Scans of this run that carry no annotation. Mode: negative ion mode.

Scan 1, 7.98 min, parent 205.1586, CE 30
205.1584 (100), 162.8916 (2), 175.1945 (2), 125.9984 (1)

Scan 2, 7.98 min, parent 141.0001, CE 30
84.8420 (100), 106.1532 (78), 74.7595 (74)

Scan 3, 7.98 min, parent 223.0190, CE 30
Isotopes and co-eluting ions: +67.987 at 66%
141.0154 (100), 99.0049 (3), 141.0521 (3)

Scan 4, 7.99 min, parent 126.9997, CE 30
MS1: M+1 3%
116.4503 (100), 92.7183 (85)

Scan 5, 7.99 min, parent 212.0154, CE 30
148.1116 (100), 146.0959 (50), 141.0000 (34), 92.0490 (32), 136.0420 (22), 156.0110 (20), 212.0133 (7), 134.0264 (6)

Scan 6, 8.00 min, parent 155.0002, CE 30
72.9914 (100), 110.2750 (15), 128.6719 (14)

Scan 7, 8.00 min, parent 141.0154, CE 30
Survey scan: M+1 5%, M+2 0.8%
114.8927 (100), 99.3329 (93), 103.2310 (93), 128.0503 (83)

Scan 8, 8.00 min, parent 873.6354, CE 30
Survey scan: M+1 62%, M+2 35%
869.8443 (100), 548.6806 (99), 844.9979 (90), 316.7591 (88)

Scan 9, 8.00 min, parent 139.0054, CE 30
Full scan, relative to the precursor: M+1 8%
96.9585 (100), 139.0056 (21), 76.4081 (5), 93.6640 (5), 70.7947 (4), 126.2872 (4), 93.7710 (4)

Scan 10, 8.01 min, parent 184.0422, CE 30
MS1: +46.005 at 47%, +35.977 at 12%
184.0422 (100), 166.0314 (10), 76.9685 (6), 94.9791 (2), 182.0262 (1), 166.0866 (1), 103.0848 (1)

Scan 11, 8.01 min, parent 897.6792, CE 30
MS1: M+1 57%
279.2320 (100), 657.9289 (36), 305.7682 (35), 168.9850 (35), 229.1340 (29), 461.6731 (28)

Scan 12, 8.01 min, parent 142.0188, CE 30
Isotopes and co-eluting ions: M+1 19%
90.0335 (100), 76.7522 (97), 101.7192 (97)

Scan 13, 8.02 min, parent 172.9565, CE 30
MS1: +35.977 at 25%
154.9458 (100), 172.9565 (19)

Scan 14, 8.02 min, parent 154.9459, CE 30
154.9458 (100), 72.9914 (9), 96.9746 (1), 98.8674 (1)

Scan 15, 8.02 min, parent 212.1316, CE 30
148.1116 (100), 146.0959 (46), 92.0490 (33), 141.0000 (32), 136.0422 (26), 156.0109 (21), 212.1349 (8), 134.0267 (6)

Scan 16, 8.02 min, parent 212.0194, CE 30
148.1115 (100), 146.0959 (51), 92.0489 (34), 141.0000 (32), 136.0422 (28), 156.0110 (22)

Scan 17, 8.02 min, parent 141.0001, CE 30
109.6944 (100), 86.1678 (89), 71.2751 (89), 77.7266 (86), 94.1995 (86), 76.7889 (81)

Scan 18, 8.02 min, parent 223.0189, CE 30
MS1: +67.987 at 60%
141.0154 (100), 141.0528 (3)

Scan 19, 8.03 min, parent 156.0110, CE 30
156.0110 (100), 92.0490 (49), 79.9794 (3), 78.9717 (3)

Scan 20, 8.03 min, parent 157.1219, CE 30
157.1220 (100), 113.9247 (89), 98.9377 (18), 75.0073 (13), 93.0523 (13), 113.0951 (5), 89.0229 (4), 92.0492 (4), 88.9964 (3), 72.9918 (3), 139.0562 (3), 91.9133 (3)

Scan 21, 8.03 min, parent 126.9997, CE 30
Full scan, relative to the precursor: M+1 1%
111.0147 (100), 105.0544 (96), 77.4334 (95), 87.5084 (93), 89.3440 (89)

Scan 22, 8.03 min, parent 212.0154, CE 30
148.1116 (100), 146.0959 (47), 141.0000 (29), 92.0490 (29), 136.0421 (22), 156.0109 (20), 212.0143 (6)

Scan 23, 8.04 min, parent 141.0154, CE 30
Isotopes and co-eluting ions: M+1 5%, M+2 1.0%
112.8851 (100), 131.8395 (94), 93.1141 (92), 83.0967 (90), 85.0114 (88), 72.8930 (84), 89.9636 (82), 113.1110 (80)

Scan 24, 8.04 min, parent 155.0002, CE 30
72.9915 (100), 86.9244 (12), 70.0680 (12)

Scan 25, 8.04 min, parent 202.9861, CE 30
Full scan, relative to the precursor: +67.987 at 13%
174.9910 (100), 160.9755 (50), 202.9860 (39), 132.9805 (4), 118.9646 (3)

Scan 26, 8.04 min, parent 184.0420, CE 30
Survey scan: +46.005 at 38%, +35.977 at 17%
184.0421 (100), 166.0315 (10), 76.9685 (6), 94.9789 (2), 137.1514 (1), 86.0493 (1), 126.1215 (1)

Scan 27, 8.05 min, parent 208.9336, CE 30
126.9998 (100), 197.2107 (33), 141.0158 (20), 154.9472 (5), 87.9224 (5), 81.0554 (5), 76.9685 (4)

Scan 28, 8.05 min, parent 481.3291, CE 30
391.2335 (100), 473.7271 (47), 127.9773 (42), 226.8752 (40)

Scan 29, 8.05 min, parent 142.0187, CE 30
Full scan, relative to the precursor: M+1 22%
129.5571 (100), 70.3981 (90), 73.0300 (90), 94.5262 (87)

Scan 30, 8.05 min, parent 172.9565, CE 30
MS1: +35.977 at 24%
154.9458 (100), 172.9564 (20), 76.9684 (2)

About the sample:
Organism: Homo sapiens
Instrument: Thermo Q Exactive Plus Orbitrap
Run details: material: jejunum lumen supernatant; time: time point 5; method: CSH, negative mode; factor: Time point 5
Project: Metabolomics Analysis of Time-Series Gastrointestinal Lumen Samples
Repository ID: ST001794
